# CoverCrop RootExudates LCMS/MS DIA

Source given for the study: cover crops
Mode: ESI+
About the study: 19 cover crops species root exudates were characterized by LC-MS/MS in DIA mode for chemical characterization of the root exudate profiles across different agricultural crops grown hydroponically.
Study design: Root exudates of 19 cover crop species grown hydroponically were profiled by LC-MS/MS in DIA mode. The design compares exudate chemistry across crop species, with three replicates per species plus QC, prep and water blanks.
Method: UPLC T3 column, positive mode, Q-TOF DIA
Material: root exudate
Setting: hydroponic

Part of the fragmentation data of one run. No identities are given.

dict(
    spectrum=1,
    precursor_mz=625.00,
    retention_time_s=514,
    ions={74.060: 3, 88.076: 20, 102.092: 18, 116.107: 7, 130.123: 3, 200.201: 100, 201.204: 11, 219.174: 2, 279.094: 2, 305.110: 3, 311.128: 5, 423.200: 6, 425.215: 3, 429.189: 11, 430.193: 2, 504.304: 2, 505.287: 2, 547.346: 8, 548.349: 2, 599.264: 2, 599.341: 6, 621.419: 12, 622.422: 4}
)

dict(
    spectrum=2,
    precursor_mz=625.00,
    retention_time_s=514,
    ions={74.061: 3, 88.076: 18, 102.092: 15, 116.108: 6, 130.123: 2, 200.202: 100, 201.206: 15, 219.175: 3, 311.127: 3, 423.200: 7, 425.215: 2, 429.189: 9, 430.193: 2, 547.345: 6, 599.340: 7, 621.419: 7, 622.422: 2}
)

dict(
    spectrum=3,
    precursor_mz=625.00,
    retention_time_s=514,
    ions={74.060: 2, 88.076: 15, 102.092: 12, 116.107: 5, 200.201: 100, 201.205: 13, 219.174: 2, 330.336: 4, 423.199: 10, 424.203: 2, 429.189: 7, 547.346: 4, 599.341: 6, 621.419: 5}
)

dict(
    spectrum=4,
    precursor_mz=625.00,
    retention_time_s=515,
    ions={88.076: 13, 102.092: 11, 116.107: 4, 200.202: 100, 201.205: 13, 330.337: 5, 339.193: 2, 423.199: 16, 424.203: 3, 425.213: 2, 429.189: 7, 547.346: 4, 599.340: 5, 621.419: 4}
)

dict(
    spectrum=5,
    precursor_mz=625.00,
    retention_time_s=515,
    ions={88.076: 11, 102.092: 9, 116.107: 4, 200.202: 100, 201.205: 14, 330.337: 7, 339.193: 4, 423.199: 24, 424.203: 5, 425.212: 2, 429.189: 6, 509.237: 3, 547.345: 4, 599.340: 4, 621.419: 4}
)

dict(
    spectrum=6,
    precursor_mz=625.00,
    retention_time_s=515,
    ions={74.061: 3, 88.076: 18, 102.092: 15, 116.107: 6, 130.123: 2, 175.112: 3, 200.202: 100, 201.048: 3, 201.205: 18, 203.107: 5, 210.086: 4, 271.207: 2, 279.094: 3, 311.128: 3, 330.337: 16, 331.340: 3, 339.194: 15, 340.197: 3, 358.236: 4, 423.200: 64, 424.203: 13, 425.212: 8, 429.189: 12, 430.193: 3, 509.237: 8, 547.346: 12, 548.349: 3, 599.340: 6, 621.418: 9, 622.422: 3}
)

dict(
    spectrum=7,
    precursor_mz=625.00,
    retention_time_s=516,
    ions={84.960: 3, 88.076: 13, 102.092: 12, 116.108: 4, 119.086: 3, 175.113: 4, 200.202: 100, 201.047: 4, 201.205: 14, 203.107: 7, 210.087: 5, 250.217: 3, 271.207: 5, 279.094: 4, 311.127: 3, 317.212: 3, 328.300: 3, 330.337: 17, 331.340: 3, 339.194: 27, 340.197: 5, 358.236: 4, 423.199: 82, 424.203: 18, 425.213: 12, 429.189: 14, 430.194: 3, 505.272: 3, 509.237: 14, 510.242: 4, 513.340: 4, 547.346: 16, 548.348: 4, 599.339: 4, 621.418: 13, 622.421: 3}
)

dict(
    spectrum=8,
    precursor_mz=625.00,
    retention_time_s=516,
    ions={84.960: 6, 88.076: 11, 95.086: 5, 102.092: 9, 105.070: 5, 135.082: 5, 145.102: 6, 200.201: 84, 201.047: 9, 201.205: 11, 203.107: 8, 210.087: 10, 250.217: 6, 271.206: 10, 279.094: 10, 311.129: 5, 317.212: 5, 328.300: 5, 330.335: 17, 339.194: 51, 340.197: 10, 358.237: 5, 423.200: 100, 424.201: 22, 425.214: 24, 426.218: 5, 429.189: 26, 430.192: 6, 505.273: 6, 509.237: 31, 510.241: 8, 513.340: 9, 547.345: 25, 548.349: 7, 621.418: 22, 622.422: 7}
)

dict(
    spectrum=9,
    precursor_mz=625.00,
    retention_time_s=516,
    ions={84.960: 12, 91.055: 9, 95.086: 9, 135.081: 8, 145.102: 9, 200.201: 57, 201.048: 18, 203.107: 9, 210.087: 11, 250.217: 13, 271.207: 16, 279.094: 16, 286.311: 13, 311.130: 8, 317.211: 10, 328.300: 10, 330.332: 17, 335.220: 9, 339.193: 77, 340.197: 16, 343.133: 12, 423.200: 100, 424.200: 23, 425.215: 42, 426.217: 8, 429.190: 59, 430.192: 13, 505.273: 9, 509.237: 60, 510.241: 14, 513.340: 16, 547.345: 40, 548.349: 11, 557.368: 12, 621.417: 36, 622.423: 11}
)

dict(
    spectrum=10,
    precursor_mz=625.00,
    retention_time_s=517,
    ions={84.960: 17, 91.055: 12, 95.085: 10, 119.086: 10, 135.081: 13, 145.101: 10, 200.202: 27, 201.047: 21, 210.087: 11, 250.217: 18, 271.206: 15, 279.094: 20, 282.223: 10, 286.311: 24, 317.211: 10, 328.300: 14, 337.115: 15, 339.193: 75, 340.197: 15, 343.134: 23, 423.200: 63, 424.201: 15, 425.215: 48, 426.218: 10, 429.189: 100, 430.193: 23, 505.272: 10, 509.237: 72, 510.240: 16, 513.340: 14, 547.345: 46, 548.348: 11, 557.366: 15, 581.224: 12, 621.416: 42, 622.420: 12}
)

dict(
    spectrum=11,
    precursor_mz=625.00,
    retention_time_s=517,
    ions={84.960: 13, 91.055: 9, 95.086: 8, 107.085: 8, 109.102: 8, 119.086: 9, 135.081: 15, 200.202: 13, 201.047: 17, 210.086: 9, 250.217: 14, 271.206: 8, 279.095: 20, 280.207: 8, 286.311: 19, 328.300: 12, 335.221: 11, 337.115: 17, 339.193: 38, 340.193: 8, 343.132: 30, 378.141: 8, 423.200: 26, 425.216: 36, 429.190: 100, 430.193: 23, 505.277: 13, 509.237: 48, 510.241: 11, 513.341: 8, 547.346: 32, 548.348: 8, 557.366: 11, 581.226: 13, 621.416: 29, 622.421: 9}
)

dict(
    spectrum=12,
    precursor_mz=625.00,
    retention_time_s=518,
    ions={84.960: 14, 91.054: 8, 95.086: 9, 105.071: 8, 107.086: 8, 109.102: 8, 119.085: 8, 123.081: 8, 135.080: 20, 200.201: 8, 201.047: 18, 210.087: 10, 242.285: 11, 250.217: 15, 279.094: 18, 282.222: 8, 286.312: 14, 328.301: 11, 335.219: 10, 337.115: 21, 339.194: 23, 343.133: 38, 345.187: 10, 378.141: 11, 423.201: 18, 425.216: 39, 428.338: 9, 429.190: 100, 430.194: 24, 505.277: 20, 509.237: 35, 510.242: 9, 547.345: 24, 581.226: 11, 621.416: 26, 622.423: 8}
)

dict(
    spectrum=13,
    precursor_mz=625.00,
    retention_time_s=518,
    ions={84.960: 17, 91.055: 11, 95.086: 12, 105.070: 12, 119.086: 12, 135.081: 30, 135.117: 10, 201.047: 26, 210.087: 14, 242.285: 33, 250.217: 18, 262.217: 10, 266.191: 11, 279.094: 25, 328.301: 17, 335.221: 12, 337.115: 31, 339.193: 16, 343.133: 55, 345.187: 18, 362.164: 11, 378.142: 14, 401.269: 15, 423.200: 31, 425.216: 57, 426.219: 12, 428.337: 11, 429.190: 100, 430.193: 23, 447.274: 12, 487.269: 12, 505.278: 45, 506.281: 11, 509.238: 37, 547.346: 26, 621.418: 29}
)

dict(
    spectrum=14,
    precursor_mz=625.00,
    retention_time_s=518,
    ions={84.960: 24, 95.086: 16, 105.070: 16, 119.086: 17, 121.101: 15, 135.081: 41, 201.047: 38, 210.087: 26, 242.284: 68, 250.217: 32, 266.191: 17, 279.094: 38, 296.296: 15, 328.301: 21, 335.220: 19, 337.115: 49, 343.133: 85, 344.137: 15, 345.187: 22, 378.142: 25, 401.269: 25, 423.200: 72, 425.215: 92, 426.218: 18, 429.190: 100, 430.194: 20, 447.273: 21, 487.267: 19, 497.269: 15, 505.278: 73, 506.282: 21, 509.238: 53, 510.242: 15, 547.344: 28, 557.368: 16, 621.416: 34}
)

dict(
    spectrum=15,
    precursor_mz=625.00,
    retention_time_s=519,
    ions={84.960: 21, 91.055: 15, 105.070: 14, 121.101: 13, 135.081: 25, 135.118: 14, 138.065: 13, 201.047: 33, 210.087: 24, 242.285: 64, 250.217: 26, 262.217: 13, 266.190: 16, 279.094: 34, 280.207: 15, 328.302: 17, 335.219: 13, 337.115: 42, 343.132: 72, 357.169: 14, 378.142: 19, 401.267: 19, 423.200: 100, 424.203: 21, 425.215: 93, 426.218: 20, 429.189: 53, 439.266: 13, 447.274: 19, 487.268: 15, 505.278: 55, 506.280: 14, 509.237: 54, 547.344: 17, 557.366: 23, 621.417: 23}
)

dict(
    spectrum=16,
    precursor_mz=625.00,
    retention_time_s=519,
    ions={84.960: 13, 91.054: 9, 95.087: 9, 105.071: 10, 133.100: 9, 135.081: 12, 135.117: 9, 138.065: 9, 201.047: 19, 210.087: 15, 242.285: 33, 250.217: 14, 279.094: 19, 280.207: 11, 328.301: 11, 337.116: 30, 343.132: 51, 357.168: 22, 359.242: 10, 378.142: 13, 401.268: 9, 423.200: 100, 424.203: 20, 425.215: 61, 426.219: 13, 429.190: 29, 439.268: 11, 447.272: 9, 487.266: 9, 505.278: 27, 509.238: 42, 510.239: 10, 511.251: 18, 547.344: 11, 557.365: 20, 621.418: 14}
)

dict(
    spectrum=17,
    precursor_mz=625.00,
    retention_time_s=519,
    ions={84.960: 10, 91.055: 8, 105.070: 10, 135.081: 7, 173.060: 7, 189.092: 8, 201.047: 16, 210.088: 10, 242.285: 16, 250.216: 11, 262.216: 7, 279.094: 17, 280.206: 9, 328.299: 8, 337.115: 26, 339.250: 7, 343.132: 42, 357.168: 33, 359.239: 13, 378.142: 9, 423.199: 100, 424.203: 21, 425.214: 48, 426.218: 10, 429.189: 29, 430.193: 7, 439.266: 11, 447.272: 7, 505.278: 14, 509.236: 34, 510.241: 8, 511.251: 35, 512.257: 9, 557.365: 18, 601.392: 9, 621.418: 10}
)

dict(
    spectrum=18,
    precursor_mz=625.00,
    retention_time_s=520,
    ions={84.960: 9, 105.033: 7, 105.071: 7, 144.139: 7, 161.096: 7, 173.060: 10, 189.091: 8, 201.047: 15, 210.087: 7, 242.285: 8, 250.218: 11, 279.094: 12, 280.206: 7, 282.222: 7, 337.115: 21, 343.132: 36, 357.168: 40, 358.171: 7, 359.240: 13, 378.141: 8, 380.147: 7, 423.200: 100, 424.203: 21, 425.214: 39, 426.218: 8, 429.190: 34, 430.194: 8, 439.268: 8, 505.279: 7, 509.237: 26, 510.240: 7, 511.252: 61, 512.256: 15, 557.367: 14, 601.392: 9, 621.419: 8}
)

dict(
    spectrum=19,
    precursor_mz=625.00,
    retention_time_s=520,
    ions={84.960: 8, 91.055: 7, 95.086: 6, 105.034: 8, 105.071: 7, 135.081: 6, 144.139: 15, 173.060: 9, 187.076: 10, 189.091: 8, 201.048: 13, 210.087: 6, 250.217: 10, 262.218: 7, 279.094: 13, 280.207: 7, 282.221: 7, 328.301: 8, 337.115: 21, 343.132: 34, 357.168: 41, 358.171: 8, 359.240: 12, 378.142: 7, 380.147: 10, 423.199: 97, 424.203: 22, 425.214: 33, 429.189: 39, 430.193: 8, 509.236: 18, 511.252: 100, 512.255: 24, 557.366: 13, 601.390: 10, 621.418: 7}
)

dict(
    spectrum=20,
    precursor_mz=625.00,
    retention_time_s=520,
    ions={84.960: 7, 91.054: 5, 105.034: 5, 105.070: 6, 144.139: 16, 161.097: 5, 173.060: 6, 187.075: 8, 189.091: 6, 201.047: 8, 250.217: 7, 262.217: 5, 268.207: 5, 279.094: 9, 282.221: 5, 305.175: 5, 328.300: 5, 337.115: 16, 343.132: 22, 357.168: 24, 358.171: 6, 359.240: 6, 378.142: 5, 380.147: 9, 423.199: 72, 424.202: 15, 425.214: 19, 429.189: 31, 430.193: 6, 509.238: 9, 511.252: 100, 512.255: 26, 513.260: 6, 557.365: 6, 601.392: 7, 621.417: 5}
)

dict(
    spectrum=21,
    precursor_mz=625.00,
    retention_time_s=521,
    ions={84.960: 6, 91.055: 4, 105.069: 4, 133.101: 4, 144.138: 16, 161.096: 4, 187.076: 8, 189.091: 5, 201.047: 8, 250.217: 7, 262.217: 4, 268.207: 4, 279.094: 8, 282.221: 4, 305.176: 5, 328.300: 5, 337.115: 14, 343.132: 21, 344.137: 4, 357.168: 13, 359.238: 4, 365.196: 5, 378.142: 4, 380.148: 8, 423.200: 63, 424.203: 14, 425.214: 15, 429.190: 21, 430.194: 4, 509.237: 6, 511.252: 100, 512.256: 25, 513.259: 6, 544.308: 4, 601.389: 4, 621.417: 4}
)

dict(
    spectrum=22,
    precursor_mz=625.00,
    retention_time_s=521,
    ions={84.960: 5, 91.055: 4, 105.070: 4, 135.080: 3, 144.139: 12, 161.097: 4, 187.076: 6, 189.091: 5, 201.047: 8, 210.088: 4, 250.217: 7, 262.217: 4, 268.206: 4, 269.196: 3, 279.094: 8, 282.222: 5, 305.176: 5, 328.300: 4, 337.115: 13, 343.132: 19, 357.168: 6, 365.197: 5, 378.142: 4, 380.147: 6, 423.199: 61, 424.202: 13, 425.214: 13, 429.189: 13, 509.237: 5, 511.252: 100, 512.255: 24, 513.260: 5, 527.227: 3, 544.310: 4, 601.390: 4, 621.417: 4}
)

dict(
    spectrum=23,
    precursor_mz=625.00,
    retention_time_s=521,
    ions={84.960: 5, 91.054: 3, 105.070: 4, 135.081: 3, 144.139: 9, 161.097: 3, 187.076: 4, 189.091: 4, 201.047: 6, 210.086: 4, 250.217: 6, 262.217: 4, 268.206: 4, 269.196: 3, 279.094: 6, 282.223: 5, 305.174: 4, 328.301: 4, 337.115: 13, 343.132: 17, 365.197: 5, 378.142: 3, 380.148: 4, 423.199: 58, 424.203: 11, 425.213: 13, 426.219: 3, 429.189: 8, 457.245: 3, 509.237: 5, 511.252: 100, 512.255: 26, 513.258: 5, 527.226: 3, 601.392: 4, 621.417: 4}
)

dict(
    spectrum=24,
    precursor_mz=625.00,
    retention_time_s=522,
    ions={84.960: 5, 91.054: 3, 100.077: 3, 105.071: 4, 109.101: 3, 119.086: 3, 133.100: 3, 144.139: 5, 161.096: 3, 189.092: 4, 201.047: 7, 210.087: 5, 250.217: 7, 262.217: 4, 268.207: 4, 279.094: 7, 280.206: 3, 282.223: 6, 305.175: 5, 328.300: 4, 337.115: 12, 343.132: 16, 365.196: 4, 378.141: 3, 423.199: 48, 424.203: 9, 425.214: 13, 429.190: 4, 457.251: 3, 509.238: 5, 511.252: 100, 512.256: 25, 513.260: 5, 527.225: 3, 601.390: 5, 621.418: 4}
)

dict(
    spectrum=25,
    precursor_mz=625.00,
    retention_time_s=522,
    ions={84.960: 5, 91.055: 3, 105.070: 3, 109.102: 3, 119.086: 3, 133.101: 3, 189.091: 3, 201.047: 6, 210.087: 4, 250.217: 7, 262.218: 4, 268.207: 4, 279.094: 6, 282.222: 5, 305.176: 5, 319.226: 3, 328.301: 3, 337.115: 10, 343.133: 15, 365.196: 5, 378.143: 3, 423.200: 37, 424.203: 7, 425.215: 13, 426.219: 3, 429.190: 3, 457.248: 3, 509.239: 4, 511.252: 100, 512.256: 25, 513.258: 5, 527.228: 3, 541.298: 3, 549.305: 3, 601.392: 6, 621.416: 4}
)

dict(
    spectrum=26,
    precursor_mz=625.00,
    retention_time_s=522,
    ions={84.960: 5, 91.055: 3, 105.070: 4, 107.086: 3, 119.085: 3, 135.081: 3, 201.047: 7, 210.087: 4, 250.217: 8, 262.217: 4, 268.207: 4, 279.094: 8, 282.222: 6, 298.347: 7, 299.219: 3, 305.173: 4, 317.210: 3, 328.300: 4, 337.115: 10, 343.131: 13, 365.198: 5, 387.271: 3, 423.199: 28, 424.202: 5, 425.215: 12, 429.188: 3, 457.248: 3, 483.293: 3, 509.238: 4, 511.252: 100, 512.255: 24, 513.260: 5, 527.228: 3, 541.295: 3, 601.390: 7, 621.416: 4}
)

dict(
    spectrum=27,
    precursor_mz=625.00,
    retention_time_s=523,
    ions={84.960: 6, 91.055: 3, 105.070: 4, 119.086: 3, 201.046: 8, 250.216: 8, 262.217: 5, 268.205: 4, 269.195: 3, 279.093: 8, 280.206: 3, 282.222: 7, 298.347: 12, 299.219: 4, 305.174: 4, 317.211: 3, 319.224: 3, 328.300: 3, 335.220: 3, 337.115: 8, 343.132: 11, 365.196: 4, 387.271: 5, 423.200: 21, 424.202: 5, 425.215: 10, 429.188: 4, 437.213: 3, 483.292: 6, 496.265: 4, 511.252: 100, 512.255: 25, 513.258: 6, 601.392: 8, 619.402: 3, 621.417: 4}
)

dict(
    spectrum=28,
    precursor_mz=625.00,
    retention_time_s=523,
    ions={84.960: 6, 95.086: 3, 105.071: 3, 201.046: 7, 250.217: 8, 262.217: 5, 268.207: 4, 269.196: 3, 279.094: 8, 280.206: 3, 282.222: 7, 298.347: 13, 299.219: 4, 305.174: 4, 319.225: 3, 328.301: 4, 335.220: 3, 337.115: 6, 343.132: 8, 347.183: 3, 365.196: 4, 387.272: 5, 423.199: 19, 424.203: 4, 425.215: 9, 429.189: 5, 483.293: 8, 496.265: 3, 505.275: 3, 509.238: 4, 511.252: 100, 512.255: 24, 513.259: 6, 527.227: 3, 601.391: 7, 621.417: 4}
)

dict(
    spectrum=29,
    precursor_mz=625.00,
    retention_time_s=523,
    ions={84.960: 5, 91.055: 3, 105.070: 3, 201.047: 8, 250.217: 9, 262.217: 5, 279.094: 7, 280.205: 3, 282.222: 6, 298.348: 9, 299.220: 4, 305.174: 4, 317.208: 3, 319.224: 3, 328.301: 4, 337.116: 3, 342.317: 3, 343.133: 6, 347.183: 3, 365.196: 5, 387.271: 4, 423.200: 22, 424.203: 4, 425.215: 7, 429.189: 4, 437.204: 5, 483.293: 8, 496.269: 3, 505.276: 5, 509.239: 5, 511.252: 100, 512.255: 25, 513.259: 5, 527.227: 4, 601.390: 4, 621.416: 3}
)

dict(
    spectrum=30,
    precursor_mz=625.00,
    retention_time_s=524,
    ions={84.960: 6, 105.070: 3, 109.101: 3, 201.048: 7, 250.160: 3, 250.217: 9, 262.218: 5, 279.095: 7, 280.206: 3, 282.223: 6, 298.347: 5, 305.176: 4, 317.210: 4, 328.300: 3, 335.220: 3, 342.316: 4, 343.132: 4, 347.186: 3, 365.196: 4, 387.271: 4, 401.268: 4, 413.194: 4, 423.200: 26, 424.203: 5, 425.215: 6, 429.189: 3, 437.200: 4, 447.275: 3, 483.293: 6, 505.279: 7, 509.238: 8, 511.252: 100, 512.255: 25, 513.259: 5, 527.228: 4, 621.416: 3}
)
